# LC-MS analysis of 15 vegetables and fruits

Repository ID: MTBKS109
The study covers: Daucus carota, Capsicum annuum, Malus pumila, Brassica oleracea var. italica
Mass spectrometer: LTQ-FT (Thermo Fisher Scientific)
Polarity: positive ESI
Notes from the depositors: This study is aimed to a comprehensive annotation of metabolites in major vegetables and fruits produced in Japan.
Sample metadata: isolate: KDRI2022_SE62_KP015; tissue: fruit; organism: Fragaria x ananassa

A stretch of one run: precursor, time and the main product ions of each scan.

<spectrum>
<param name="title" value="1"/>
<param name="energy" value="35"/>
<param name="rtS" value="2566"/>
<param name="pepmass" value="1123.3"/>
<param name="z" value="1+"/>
<mass>391.3 544.1 545.3 561.1 563.2 661.7 779.3 784.6 850.8 877.8 892.3 910.6 919.4 953.2 961.4 969.6 971.2 990.0 991.1 992.4 1034.4 1123.1</mass>
<intensity>0.29 0.31 0.14 0.90 0.17 0.13 0.55 0.11 0.27 0.32 0.22 0.69 0.25 0.28 0.22 0.19 0.25 0.15 1.00 0.21 0.24 0.36</intensity>
</spectrum>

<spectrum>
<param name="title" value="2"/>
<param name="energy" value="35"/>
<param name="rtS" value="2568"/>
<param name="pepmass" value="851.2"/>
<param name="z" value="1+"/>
<mass>273.1 301.2 407.1 421.0 427.1 435.2 519.2 543.2 555.0 561.0 562.1 563.4 573.2 579.1 680.2 681.3 683.1 696.6 699.0 725.0 774.8 832.9</mass>
<intensity>0.17 0.16 0.17 0.17 0.32 0.15 0.13 0.28 0.40 0.86 0.13 0.17 0.30 1.00 0.13 0.33 0.16 0.22 0.85 0.45 0.13 0.15</intensity>
</spectrum>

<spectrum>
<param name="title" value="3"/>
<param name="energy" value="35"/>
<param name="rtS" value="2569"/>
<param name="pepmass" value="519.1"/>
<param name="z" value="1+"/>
<mass>271.0</mass>
<intensity>1.00</intensity>
</spectrum>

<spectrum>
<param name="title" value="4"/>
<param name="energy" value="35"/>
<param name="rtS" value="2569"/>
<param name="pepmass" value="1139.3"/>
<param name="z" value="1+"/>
<mass>439.1 520.2 561.2 562.2 563.2 578.1 579.3 589.3 654.7 705.2 723.1 807.0 849.2 865.2 969.2 969.9 992.1 1102.8 1106.0 1121.4</mass>
<intensity>0.16 0.20 1.00 0.90 0.29 0.33 0.22 0.27 0.40 0.45 0.36 0.12 0.37 0.31 0.20 0.34 0.28 0.07 0.41 0.45</intensity>
</spectrum>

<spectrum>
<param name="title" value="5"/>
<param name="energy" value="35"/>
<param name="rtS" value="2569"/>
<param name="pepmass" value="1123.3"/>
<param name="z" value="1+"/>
<mass>618.5 706.9 767.6 780.2 790.2 834.3 845.1 851.0 859.0 876.4 878.3 879.0 891.2 899.0 925.8 987.1 990.1 991.1 992.0 1034.6 1041.4 1123.0</mass>
<intensity>0.18 0.21 0.18 0.43 0.39 0.31 0.14 0.69 0.19 0.26 0.19 0.94 0.95 0.30 0.26 0.32 0.35 0.26 0.82 0.10 0.28 1.00</intensity>
</spectrum>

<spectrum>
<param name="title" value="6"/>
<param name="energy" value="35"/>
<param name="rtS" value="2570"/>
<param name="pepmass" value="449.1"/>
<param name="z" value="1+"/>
<mass>287.2 303.1</mass>
<intensity>0.18 1.00</intensity>
</spectrum>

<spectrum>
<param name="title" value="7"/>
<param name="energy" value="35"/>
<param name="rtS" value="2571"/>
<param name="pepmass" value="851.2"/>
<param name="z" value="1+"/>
<mass>272.9 289.1 301.1 393.2 407.0 411.0 425.2 426.9 543.2 560.7 561.3 563.2 573.0 577.2 579.0 681.3 689.3 698.8 724.7 725.4 819.3 833.0</mass>
<intensity>0.15 0.10 0.11 0.23 0.10 0.10 0.11 0.27 0.12 0.29 0.44 0.53 0.10 0.08 1.00 0.29 0.09 0.28 0.30 0.11 0.11 0.11</intensity>
</spectrum>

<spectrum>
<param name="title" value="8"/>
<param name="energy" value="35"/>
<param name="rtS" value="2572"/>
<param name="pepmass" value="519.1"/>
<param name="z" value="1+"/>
<mass>271.0 475.2</mass>
<intensity>1.00 0.04</intensity>
</spectrum>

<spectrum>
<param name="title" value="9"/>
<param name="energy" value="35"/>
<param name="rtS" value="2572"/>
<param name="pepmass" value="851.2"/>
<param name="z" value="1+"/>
<mass>274.9 393.1 403.2 409.3 410.1 423.2 427.1 428.1 435.2 452.9 561.0 562.3 563.1 564.1 573.1 579.2 580.2 699.1 700.1 725.1 726.1 746.6</mass>
<intensity>0.17 0.45 0.17 0.23 0.19 0.36 0.26 0.40 0.21 0.33 0.67 0.30 0.49 0.30 0.88 1.00 0.74 0.65 0.29 0.32 0.72 0.22</intensity>
</spectrum>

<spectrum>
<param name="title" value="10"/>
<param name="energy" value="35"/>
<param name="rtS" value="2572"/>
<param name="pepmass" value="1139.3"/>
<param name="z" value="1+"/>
<mass>367.3 519.5 546.0 559.1 561.5 577.3 578.3 591.1 637.1 663.3 695.4 849.5 865.9 957.9 967.7 969.1 986.2 987.1 993.3 1012.9 1119.9 1121.2</mass>
<intensity>0.39 0.60 0.48 0.31 0.29 0.61 0.37 0.58 0.96 0.29 0.24 0.42 0.25 0.27 0.62 0.80 0.81 0.68 1.00 0.37 0.46 0.61</intensity>
</spectrum>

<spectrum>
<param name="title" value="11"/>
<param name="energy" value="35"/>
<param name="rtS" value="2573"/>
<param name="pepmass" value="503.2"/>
<mass>165.2 181.0 209.1 309.3 323.4 341.1 361.3 365.4 371.2 377.1 380.2 427.2 453.3 457.2</mass>
<intensity>0.06 0.05 0.99 0.10 0.06 0.05 0.07 0.05 1.00 0.10 0.04 0.06 0.05 0.10</intensity>
</spectrum>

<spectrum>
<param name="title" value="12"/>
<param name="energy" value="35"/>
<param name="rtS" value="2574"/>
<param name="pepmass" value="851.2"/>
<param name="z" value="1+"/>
<mass>392.7 407.0 421.0 425.3 427.0 434.7 543.2 560.9 561.9 563.2 564.0 573.1 579.3 580.2 590.2 681.0 698.3 699.1 700.1 725.4 726.2 839.8</mass>
<intensity>0.20 0.19 0.22 0.16 0.16 0.16 0.18 0.79 0.40 0.30 0.34 0.16 1.00 0.43 0.14 0.32 0.19 0.51 0.23 0.45 0.40 0.17</intensity>
</spectrum>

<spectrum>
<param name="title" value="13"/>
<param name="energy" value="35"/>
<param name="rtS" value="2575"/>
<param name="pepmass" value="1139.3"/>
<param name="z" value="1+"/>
<mass>498.3 519.1 543.3 545.4 562.2 656.9 683.3 695.0 723.1 818.4 849.2 950.1 970.2 971.0 975.9 985.3 986.0 1068.1 1121.8</mass>
<intensity>0.34 0.08 0.15 0.57 0.36 0.26 0.28 0.23 0.09 0.14 0.46 0.17 0.30 0.19 0.17 0.20 0.15 1.00 0.67</intensity>
</spectrum>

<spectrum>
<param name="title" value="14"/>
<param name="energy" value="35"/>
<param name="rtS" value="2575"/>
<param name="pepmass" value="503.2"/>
<mass>191.0 209.1 227.2 255.1 273.3 309.2 323.0 333.1 367.0 371.1 377.1 485.1 493.6</mass>
<intensity>0.11 1.00 0.06 0.19 0.05 0.04 0.04 0.06 0.05 0.94 0.05 0.31 0.06</intensity>
</spectrum>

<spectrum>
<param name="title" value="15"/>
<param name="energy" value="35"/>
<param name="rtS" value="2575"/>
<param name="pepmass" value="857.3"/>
<mass>280.2 295.1 561.1 580.6 585.4 608.2 609.5 615.3 663.1 676.6 691.4 693.4 695.3 703.2 720.8 775.7 787.3 790.8 810.1 816.3 838.5 839.3</mass>
<intensity>0.46 0.28 0.12 0.12 0.18 0.31 0.15 0.37 0.22 0.18 0.36 0.14 0.74 0.18 0.60 0.51 0.23 0.23 0.15 0.21 1.00 0.52</intensity>
</spectrum>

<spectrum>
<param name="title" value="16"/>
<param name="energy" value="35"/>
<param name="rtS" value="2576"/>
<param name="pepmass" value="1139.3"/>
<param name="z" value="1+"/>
<mass>393.2 559.0 561.0 562.8 577.3 578.2 579.2 681.2 699.0 726.1 807.2 848.7 851.3 867.2 961.1 969.4 987.1 987.9 995.6 998.7 1013.0 1120.9</mass>
<intensity>0.33 0.26 0.68 0.37 0.51 0.34 0.37 0.23 0.21 0.33 0.18 0.57 1.00 0.29 0.17 0.86 0.69 0.17 0.20 0.24 0.19 0.52</intensity>
</spectrum>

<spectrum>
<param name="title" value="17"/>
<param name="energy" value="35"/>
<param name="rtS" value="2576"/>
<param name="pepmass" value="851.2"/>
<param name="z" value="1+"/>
<mass>247.1 288.9 393.2 409.3 410.7 426.9 529.9 543.2 561.2 562.1 563.0 564.1 573.7 579.1 580.1 590.2 636.4 699.5 700.1 725.1 726.0 834.2</mass>
<intensity>0.10 0.20 0.10 0.32 0.18 0.18 0.09 0.21 0.39 0.39 0.21 0.28 0.22 1.00 0.40 0.13 0.10 0.16 0.20 0.15 0.16 0.11</intensity>
</spectrum>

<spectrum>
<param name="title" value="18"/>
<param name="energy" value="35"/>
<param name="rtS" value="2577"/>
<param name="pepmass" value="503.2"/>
<mass>165.1 177.2 193.1 209.1 255.1 309.2 323.3 341.3 366.2 366.9 371.0 377.3 394.3 422.1 458.3 467.3 484.9 485.5 490.2</mass>
<intensity>0.04 0.04 0.12 0.88 0.09 0.10 0.10 0.15 0.07 0.06 1.00 0.05 0.05 0.05 0.06 0.07 0.10 0.09 0.05</intensity>
</spectrum>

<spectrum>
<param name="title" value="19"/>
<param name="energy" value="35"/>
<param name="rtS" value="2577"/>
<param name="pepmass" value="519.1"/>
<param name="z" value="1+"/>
<mass>271.0 272.1 476.1</mass>
<intensity>0.95 1.00 0.06</intensity>
</spectrum>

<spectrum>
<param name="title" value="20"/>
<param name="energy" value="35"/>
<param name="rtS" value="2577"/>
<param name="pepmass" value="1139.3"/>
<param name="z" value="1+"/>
<mass>393.1 395.4 519.2 557.0 561.1 564.0 577.2 699.4 715.3 823.5 843.2 849.0 851.0 861.3 866.9 868.0 971.2 986.4 987.1 1013.1 1103.1 1122.4</mass>
<intensity>0.24 0.28 0.25 0.23 0.30 0.29 0.24 0.26 0.32 0.90 0.26 0.63 0.35 0.24 1.00 0.26 0.17 0.36 0.34 0.58 0.33 0.22</intensity>
</spectrum>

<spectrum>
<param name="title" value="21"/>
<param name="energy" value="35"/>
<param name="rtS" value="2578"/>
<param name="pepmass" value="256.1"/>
<mass>83.9 114.0 125.9 126.9 129.9 141.9 171.9 182.1 192.0 210.0 225.9 228.1 238.0</mass>
<intensity>0.04 0.04 0.09 0.50 1.00 0.38 0.38 0.04 0.06 0.44 0.07 0.27 0.72</intensity>
</spectrum>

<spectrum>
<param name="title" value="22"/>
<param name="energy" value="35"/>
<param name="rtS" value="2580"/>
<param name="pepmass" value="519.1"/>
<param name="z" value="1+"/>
<mass>271.0 272.1</mass>
<intensity>1.00 0.52</intensity>
</spectrum>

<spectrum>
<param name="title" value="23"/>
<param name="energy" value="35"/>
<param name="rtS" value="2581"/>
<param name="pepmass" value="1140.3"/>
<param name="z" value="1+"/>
<mass>409.2 411.2 509.3 561.2 577.3 579.0 584.0 687.3 697.5 715.4 849.3 851.3 852.2 867.1 868.0 977.3 978.6 983.4 985.3 987.2 988.3 1121.9</mass>
<intensity>0.24 0.14 0.42 0.24 0.12 0.14 0.27 0.10 0.21 0.31 0.11 1.00 0.46 0.42 0.12 0.11 0.21 0.44 0.18 0.68 0.27 0.30</intensity>
</spectrum>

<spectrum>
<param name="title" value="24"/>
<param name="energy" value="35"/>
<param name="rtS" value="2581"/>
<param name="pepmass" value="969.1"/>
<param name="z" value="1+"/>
<mass>428.1 430.5 441.1 454.3 455.1 470.2 499.0 500.0 619.0 626.4 632.3 781.7 818.3 861.3 868.6 919.7 935.2 937.7 938.7 942.0 951.5 952.1</mass>
<intensity>0.39 0.34 0.16 0.36 0.34 0.26 0.86 0.32 0.18 0.46 0.39 0.57 0.83 0.50 0.69 0.34 0.24 0.24 0.29 0.41 0.44 1.00</intensity>
</spectrum>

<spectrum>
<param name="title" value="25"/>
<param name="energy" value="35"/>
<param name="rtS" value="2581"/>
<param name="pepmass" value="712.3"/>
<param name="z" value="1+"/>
<mass>229.1 233.1 249.1 257.0 261.1 275.0 303.1 311.0 313.1 317.1 325.2 361.2 373.2 379.2 383.3 385.2 397.0 403.3 439.3 463.3 549.2 668.1</mass>
<intensity>0.15 0.21 0.68 0.16 0.26 0.21 0.09 0.08 0.21 0.17 0.08 0.11 1.00 0.41 0.07 0.25 0.13 0.11 0.08 0.11 0.13 0.20</intensity>
</spectrum>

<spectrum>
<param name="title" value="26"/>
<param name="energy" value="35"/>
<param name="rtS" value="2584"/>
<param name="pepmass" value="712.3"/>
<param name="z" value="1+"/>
<mass>201.0 215.1 221.0 229.1 233.2 249.0 257.0 261.0 275.2 291.2 293.1 313.2 317.2 357.2 361.1 373.1 379.1 385.1 397.1 463.3 567.4 668.3</mass>
<intensity>0.07 0.06 0.08 0.08 0.19 0.36 0.15 0.18 0.08 0.06 0.11 0.16 0.05 0.10 0.10 1.00 0.29 0.23 0.14 0.14 0.07 0.25</intensity>
</spectrum>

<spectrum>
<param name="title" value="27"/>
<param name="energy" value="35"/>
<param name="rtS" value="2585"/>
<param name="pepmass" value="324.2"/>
<mass>268.1</mass>
<intensity>1.00</intensity>
</spectrum>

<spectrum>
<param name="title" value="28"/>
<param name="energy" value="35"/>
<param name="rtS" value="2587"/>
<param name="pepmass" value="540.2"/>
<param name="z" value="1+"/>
<mass>219.1 236.5 313.1 331.2 343.2 368.2 378.2 522.1 531.3</mass>
<intensity>0.49 0.05 0.04 1.00 0.05 0.05 0.87 0.12 0.04</intensity>
</spectrum>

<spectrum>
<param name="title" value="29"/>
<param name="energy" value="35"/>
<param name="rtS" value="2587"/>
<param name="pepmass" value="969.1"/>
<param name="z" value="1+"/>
<mass>317.0 318.8 337.4 453.2 453.9 470.9 477.1 482.1 498.9 499.5 500.1 540.4 544.3 643.6 726.5 751.5 818.4 839.5 933.1 934.0 950.5 951.7</mass>
<intensity>0.08 0.14 0.24 0.58 0.14 0.13 0.35 0.22 1.00 0.17 0.26 0.23 0.20 0.16 0.46 0.44 0.14 0.20 0.33 0.19 0.44 0.40</intensity>
</spectrum>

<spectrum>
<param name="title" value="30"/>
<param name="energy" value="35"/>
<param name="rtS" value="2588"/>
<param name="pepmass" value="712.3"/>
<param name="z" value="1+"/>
<mass>201.1 203.0 229.1 233.0 249.0 257.1 261.0 275.1 281.3 293.0 313.2 337.2 361.1 373.1 379.1 385.3 397.2 409.1 463.2 511.2 567.3 668.3</mass>
<intensity>0.08 0.11 0.13 0.26 0.71 0.18 0.26 0.18 0.12 0.18 0.25 0.07 0.08 1.00 0.53 0.17 0.15 0.09 0.09 0.06 0.07 0.16</intensity>
</spectrum>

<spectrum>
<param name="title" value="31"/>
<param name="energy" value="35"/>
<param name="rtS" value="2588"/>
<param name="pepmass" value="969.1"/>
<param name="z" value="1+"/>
<mass>343.3 427.3 443.0 454.1 457.9 480.9 513.3 615.4 620.3 676.5 681.5 688.3 706.8 721.4 812.0 828.1 858.1 863.7 879.9 923.9 951.7 952.9</mass>
<intensity>1.00 0.61 0.47 0.78 0.16 0.23 0.18 0.46 0.31 0.37 0.35 0.78 0.38 0.70 0.48 0.96 0.27 0.54 0.20 0.40 0.25 0.92</intensity>
</spectrum>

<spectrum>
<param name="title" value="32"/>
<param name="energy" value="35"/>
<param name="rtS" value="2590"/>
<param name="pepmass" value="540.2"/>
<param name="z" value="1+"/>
<mass>189.2 219.1 236.9 331.1 378.1</mass>
<intensity>0.06 0.33 0.05 0.52 1.00</intensity>
</spectrum>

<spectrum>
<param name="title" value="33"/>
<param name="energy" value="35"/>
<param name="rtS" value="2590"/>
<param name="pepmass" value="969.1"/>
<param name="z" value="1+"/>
<mass>356.2 401.1 425.3 447.1 453.2 457.3 481.9 499.1 499.9 617.9 665.3 679.6 780.8 797.2 833.4 875.3 878.3 881.5 933.2 950.4 952.2 969.5</mass>
<intensity>0.20 0.28 0.21 0.24 0.88 0.17 0.24 1.00 0.49 0.16 0.64 0.28 0.31 0.71 0.16 0.34 0.34 0.25 0.45 0.42 0.28 0.16</intensity>
</spectrum>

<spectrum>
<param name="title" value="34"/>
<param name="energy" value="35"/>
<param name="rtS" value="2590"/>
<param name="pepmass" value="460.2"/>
<mass>131.1 149.0 216.7 227.0 241.0 245.0 249.1 258.2 258.9 277.1 279.1 280.2 280.9 295.0 300.2 311.0 312.1 363.8 379.1 406.8 442.4 443.1</mass>
<intensity>0.17 0.39 0.07 0.07 0.07 0.78 0.08 0.13 0.20 0.06 0.06 0.42 0.54 0.80 0.08 0.11 0.10 0.07 1.00 0.09 0.30 0.11</intensity>
</spectrum>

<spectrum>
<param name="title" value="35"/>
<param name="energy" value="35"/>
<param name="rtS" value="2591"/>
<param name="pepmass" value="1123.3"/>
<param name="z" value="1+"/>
<mass>377.1 545.3 547.2 560.6 561.4 666.0 681.1 709.4 780.2 835.0 877.9 879.0 890.0 890.8 891.9 935.9 956.9 990.0 990.9 1090.5 1108.7 1123.2</mass>
<intensity>0.09 0.11 0.15 0.11 0.10 0.10 0.07 0.12 0.23 0.09 0.29 0.30 0.32 0.07 0.15 0.08 0.13 0.11 1.00 0.21 0.53 0.08</intensity>
</spectrum>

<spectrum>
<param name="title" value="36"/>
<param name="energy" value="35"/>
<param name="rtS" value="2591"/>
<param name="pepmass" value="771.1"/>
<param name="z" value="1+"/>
<mass>217.2 233.0 243.0 261.0 278.9 281.6 305.1 413.2 430.9 503.2 582.9 600.6 601.2 604.2 610.4 618.8 623.5 633.4 680.7 713.1 752.4 755.5</mass>
<intensity>0.05 0.46 0.09 0.96 0.64 0.05 1.00 0.15 0.79 0.05 0.15 0.06 0.10 0.04 0.09 0.13 0.10 0.04 0.09 0.06 0.04 0.07</intensity>
</spectrum>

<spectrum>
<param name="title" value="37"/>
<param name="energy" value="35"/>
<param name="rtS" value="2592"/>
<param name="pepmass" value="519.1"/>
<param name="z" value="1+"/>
<mass>271.0 475.3</mass>
<intensity>1.00 0.04</intensity>
</spectrum>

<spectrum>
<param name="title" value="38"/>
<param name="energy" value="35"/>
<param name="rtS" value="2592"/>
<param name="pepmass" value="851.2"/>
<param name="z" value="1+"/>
<mass>273.2 391.2 409.1 411.1 421.1 425.1 426.6 525.3 561.1 562.9 573.0 577.3 578.8 579.4 605.2 681.1 687.4 699.0 705.1 724.8 815.2 833.0</mass>
<intensity>0.12 0.21 0.20 0.15 0.13 0.15 0.31 0.23 0.60 1.00 0.15 0.12 0.66 0.20 0.18 0.30 0.15 0.25 0.18 0.24 0.22 0.12</intensity>
</spectrum>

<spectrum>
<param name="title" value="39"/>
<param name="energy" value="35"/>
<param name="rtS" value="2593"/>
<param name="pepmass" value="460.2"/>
<mass>131.0 149.0 152.0 193.1 226.9 241.1 244.3 245.0 259.0 263.3 276.8 280.6 295.0 310.9 379.0 406.7 442.2 442.9</mass>
<intensity>0.09 0.35 0.05 0.04 0.07 0.07 0.04 0.40 0.26 0.06 0.14 0.41 0.62 0.09 1.00 0.16 0.07 0.21</intensity>
</spectrum>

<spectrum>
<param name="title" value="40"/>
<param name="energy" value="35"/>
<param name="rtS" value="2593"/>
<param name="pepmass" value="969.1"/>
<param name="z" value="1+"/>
<mass>333.0 336.9 453.0 457.2 471.1 492.7 498.8 518.3 649.4 679.4 681.1 720.0 757.6 830.1 833.1 859.6 885.4 890.8 894.4 950.3 951.2 951.9</mass>
<intensity>0.15 0.31 0.55 0.41 0.20 0.18 0.50 0.13 0.12 0.35 0.20 0.27 0.13 0.15 0.23 0.14 0.37 0.30 0.25 0.16 1.00 0.16</intensity>
</spectrum>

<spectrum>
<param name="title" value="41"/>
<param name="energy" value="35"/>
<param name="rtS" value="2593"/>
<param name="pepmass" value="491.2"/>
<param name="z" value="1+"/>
<mass>185.1 197.0 239.2 243.2 263.0 271.1 272.1 273.1 287.1 313.0 323.1 336.3 337.1 341.1 359.1 360.4 431.2 445.3 449.3 455.2 463.1 473.2</mass>
<intensity>0.06 0.12 0.12 0.09 0.12 0.39 0.29 0.24 0.06 0.06 0.11 0.07 0.11 0.68 1.00 0.11 0.06 0.16 0.10 0.07 0.06 0.27</intensity>
</spectrum>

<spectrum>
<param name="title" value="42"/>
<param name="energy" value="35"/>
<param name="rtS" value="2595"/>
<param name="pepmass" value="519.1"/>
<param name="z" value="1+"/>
<mass>271.0</mass>
<intensity>1.00</intensity>
</spectrum>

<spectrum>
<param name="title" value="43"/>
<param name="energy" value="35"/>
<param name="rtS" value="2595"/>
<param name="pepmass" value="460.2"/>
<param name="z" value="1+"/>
<mass>131.0 148.9 151.9 183.1 240.9 245.0 258.9 263.0 276.9 280.0 280.8 294.4 295.1 297.4 309.1 310.9 312.1 379.1 406.8 441.6 442.4 443.1</mass>
<intensity>0.14 0.49 0.08 0.05 0.11 0.58 0.22 0.12 0.16 0.24 0.69 0.16 0.62 0.05 0.04 0.14 0.08 1.00 0.17 0.04 0.20 0.17</intensity>
</spectrum>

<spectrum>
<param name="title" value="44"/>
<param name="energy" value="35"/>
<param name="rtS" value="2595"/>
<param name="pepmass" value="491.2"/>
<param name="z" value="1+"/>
<mass>197.1 220.9 239.2 263.1 271.1 272.2 273.2 279.1 305.0 323.2 329.0 334.9 340.5 341.1 355.1 359.1 360.3 419.4 437.1 449.3 455.2 473.0</mass>
<intensity>0.17 0.05 0.22 0.10 0.18 0.22 0.35 0.06 0.11 0.08 0.13 0.07 0.05 0.45 0.05 1.00 0.05 0.05 0.14 0.13 0.16 0.34</intensity>
</spectrum>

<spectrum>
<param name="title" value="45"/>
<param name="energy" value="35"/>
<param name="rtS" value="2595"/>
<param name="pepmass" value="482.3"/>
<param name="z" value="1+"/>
<mass>153.0 170.0 170.9 258.2 259.0 295.0 302.8 326.5 332.3 333.0 428.4 464.0 464.9</mass>
<intensity>1.00 0.10 0.25 0.04 0.18 0.21 0.27 0.08 0.06 0.18 0.08 0.15 0.97</intensity>
</spectrum>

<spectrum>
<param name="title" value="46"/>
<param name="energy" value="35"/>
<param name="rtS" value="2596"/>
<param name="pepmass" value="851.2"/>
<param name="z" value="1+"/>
<mass>273.1 289.0 391.1 393.1 407.1 424.9 427.1 519.3 560.4 561.1 563.2 578.2 578.9 663.3 681.2 697.4 699.2 705.1 724.8 765.7 832.5 833.3</mass>
<intensity>0.29 0.24 0.32 0.31 0.10 0.29 0.13 0.13 0.13 1.00 0.43 0.15 0.46 0.13 0.14 0.15 0.32 0.14 0.25 0.33 0.13 0.10</intensity>
</spectrum>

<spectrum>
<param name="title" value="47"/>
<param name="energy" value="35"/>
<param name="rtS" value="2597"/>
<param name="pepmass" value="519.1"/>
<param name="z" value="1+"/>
<mass>271.0</mass>
<intensity>1.00</intensity>
</spectrum>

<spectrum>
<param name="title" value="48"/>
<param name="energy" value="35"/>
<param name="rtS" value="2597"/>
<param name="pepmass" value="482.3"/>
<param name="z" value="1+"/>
<mass>153.0 170.8 259.0 295.0 302.8 332.7 464.4 465.1</mass>
<intensity>1.00 0.26 0.07 0.13 0.12 0.07 0.35 0.36</intensity>
</spectrum>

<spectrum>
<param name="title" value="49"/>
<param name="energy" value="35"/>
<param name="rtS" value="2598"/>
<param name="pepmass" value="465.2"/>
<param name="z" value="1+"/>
<mass>317.1 344.1</mass>
<intensity>1.00 0.06</intensity>
</spectrum>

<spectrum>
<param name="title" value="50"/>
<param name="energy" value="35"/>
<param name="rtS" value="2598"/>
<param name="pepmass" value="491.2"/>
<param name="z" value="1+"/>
<mass>196.9 239.2 263.2 271.0 272.0 273.2 287.1 293.2 305.3 341.2 353.2 359.1 360.4 437.0 455.1 473.1 473.8</mass>
<intensity>0.10 0.12 0.07 0.13 0.15 0.08 0.06 0.04 0.04 0.19 0.10 1.00 0.05 0.04 0.22 0.31 0.06</intensity>
</spectrum>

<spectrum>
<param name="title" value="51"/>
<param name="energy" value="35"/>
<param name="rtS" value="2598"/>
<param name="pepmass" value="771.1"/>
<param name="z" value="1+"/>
<mass>232.4 233.0 243.0 261.0 278.4 279.1 304.9 413.1 431.0 448.5 449.1 583.2 600.9 618.8 713.4 752.5 753.4</mass>
<intensity>0.04 0.21 0.14 0.79 0.09 0.44 1.00 0.13 0.63 0.04 0.16 0.10 0.10 0.14 0.05 0.06 0.05</intensity>
</spectrum>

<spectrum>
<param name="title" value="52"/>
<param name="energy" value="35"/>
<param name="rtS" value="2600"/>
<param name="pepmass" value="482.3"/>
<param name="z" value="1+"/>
<mass>153.1 170.1 170.8 259.0 295.0 302.7 332.8 464.8</mass>
<intensity>1.00 0.07 0.25 0.08 0.20 0.26 0.23 0.82</intensity>
</spectrum>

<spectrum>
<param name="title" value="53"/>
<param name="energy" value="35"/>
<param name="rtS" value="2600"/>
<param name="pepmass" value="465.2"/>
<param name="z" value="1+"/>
<mass>317.1</mass>
<intensity>1.00</intensity>
</spectrum>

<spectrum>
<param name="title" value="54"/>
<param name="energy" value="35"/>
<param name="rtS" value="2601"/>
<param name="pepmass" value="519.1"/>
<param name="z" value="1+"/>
<mass>254.9 257.1 267.1 269.2 271.1 272.1 273.1 285.1 297.2 315.1 339.2 351.1 353.2 363.1 365.1 369.2 371.2 381.1 383.0 467.0 485.0 503.1</mass>
<intensity>0.08 0.06 0.06 0.07 0.53 0.46 0.43 0.14 0.32 0.36 0.18 0.09 0.25 0.15 0.19 0.08 0.12 0.15 0.18 0.15 0.32 1.00</intensity>
</spectrum>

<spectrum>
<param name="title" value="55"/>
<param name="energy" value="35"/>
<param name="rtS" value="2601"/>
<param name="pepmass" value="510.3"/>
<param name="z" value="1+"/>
<mass>153.0 170.8 259.0 276.6 294.9 302.8 340.2</mass>
<intensity>1.00 0.17 0.12 0.05 0.08 0.04 0.05</intensity>
</spectrum>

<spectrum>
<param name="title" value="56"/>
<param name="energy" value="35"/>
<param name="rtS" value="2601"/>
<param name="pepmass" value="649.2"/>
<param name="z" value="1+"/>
<mass>213.0 231.1 243.1 255.1 267.1 273.1 285.2 287.2 377.0 389.1 393.1 411.1 419.1 481.2 495.3 513.2 523.0 545.1 563.2 605.3 630.1 631.1</mass>
<intensity>0.09 0.82 0.15 0.11 0.10 1.00 0.63 0.12 0.67 0.20 0.57 0.35 0.23 0.35 0.60 0.84 0.40 0.09 0.09 0.16 0.07 0.08</intensity>
</spectrum>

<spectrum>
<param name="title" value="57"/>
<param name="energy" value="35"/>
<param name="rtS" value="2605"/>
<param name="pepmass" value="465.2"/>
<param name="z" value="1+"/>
<mass>152.9 303.1 317.2 318.2 343.4 447.4</mass>
<intensity>0.05 0.05 1.00 0.04 0.05 0.05</intensity>
</spectrum>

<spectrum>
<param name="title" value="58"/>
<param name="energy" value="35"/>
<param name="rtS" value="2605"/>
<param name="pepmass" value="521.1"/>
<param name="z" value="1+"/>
<mass>255.1 257.1 267.0 269.1 271.0 272.1 273.1 285.1 297.1 315.1 339.1 351.1 353.0 363.1 365.1 369.1 371.1 381.2 383.1 467.1 485.1 503.2</mass>
<intensity>0.09 0.07 0.07 0.08 0.44 0.49 0.33 0.12 0.34 0.32 0.18 0.06 0.22 0.12 0.21 0.08 0.13 0.16 0.15 0.15 0.29 1.00</intensity>
</spectrum>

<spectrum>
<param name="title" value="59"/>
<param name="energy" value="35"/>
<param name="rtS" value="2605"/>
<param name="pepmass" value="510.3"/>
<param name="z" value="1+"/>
<mass>153.1 162.9 170.7 192.9 259.0 276.9 294.9 340.2</mass>
<intensity>1.00 0.04 0.13 0.04 0.12 0.05 0.07 0.07</intensity>
</spectrum>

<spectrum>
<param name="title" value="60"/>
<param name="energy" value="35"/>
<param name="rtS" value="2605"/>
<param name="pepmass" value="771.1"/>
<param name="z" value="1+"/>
<mass>233.0 243.0 260.9 278.9 305.0 412.9 430.3 431.0 449.1 583.1 601.0 618.9 627.0 641.2 756.7</mass>
<intensity>0.25 0.13 0.70 0.52 1.00 0.20 0.05 0.54 0.06 0.07 0.09 0.07 0.05 0.04 0.05</intensity>
</spectrum>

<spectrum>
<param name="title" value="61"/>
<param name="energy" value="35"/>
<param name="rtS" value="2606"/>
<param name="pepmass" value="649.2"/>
<mass>213.1 215.0 231.0 243.0 267.1 273.0 285.1 287.0 377.0 389.1 393.2 401.1 409.3 411.1 419.1 423.0 481.2 495.2 513.2 522.9 545.0 631.3</mass>
<intensity>0.08 0.07 0.79 0.12 0.06 1.00 0.45 0.08 0.59 0.24 0.50 0.05 0.06 0.42 0.18 0.06 0.32 0.27 0.63 0.45 0.08 0.07</intensity>
</spectrum>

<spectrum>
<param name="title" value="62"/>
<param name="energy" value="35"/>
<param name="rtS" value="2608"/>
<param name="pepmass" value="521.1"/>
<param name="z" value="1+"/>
<mass>255.1 257.1 267.2 269.1 271.0 272.0 273.1 285.1 297.1 309.2 315.1 339.1 353.2 363.2 365.1 369.1 371.1 381.2 383.1 467.1 485.1 503.1</mass>
<intensity>0.04 0.06 0.06 0.05 0.32 0.27 0.34 0.11 0.28 0.06 0.30 0.21 0.27 0.09 0.24 0.11 0.10 0.13 0.12 0.13 0.30 1.00</intensity>
</spectrum>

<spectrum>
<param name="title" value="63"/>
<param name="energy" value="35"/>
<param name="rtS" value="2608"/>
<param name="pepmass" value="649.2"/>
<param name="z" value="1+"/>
<mass>231.0 243.2 255.1 267.1 273.1 275.0 285.2 287.1 377.1 389.1 393.1 409.1 411.1 419.3 423.0 481.2 495.2 513.1 523.0 527.3 545.3 630.8</mass>
<intensity>0.86 0.09 0.06 0.06 1.00 0.05 0.48 0.10 0.41 0.19 0.58 0.05 0.31 0.23 0.05 0.27 0.38 0.52 0.26 0.05 0.07 0.11</intensity>
</spectrum>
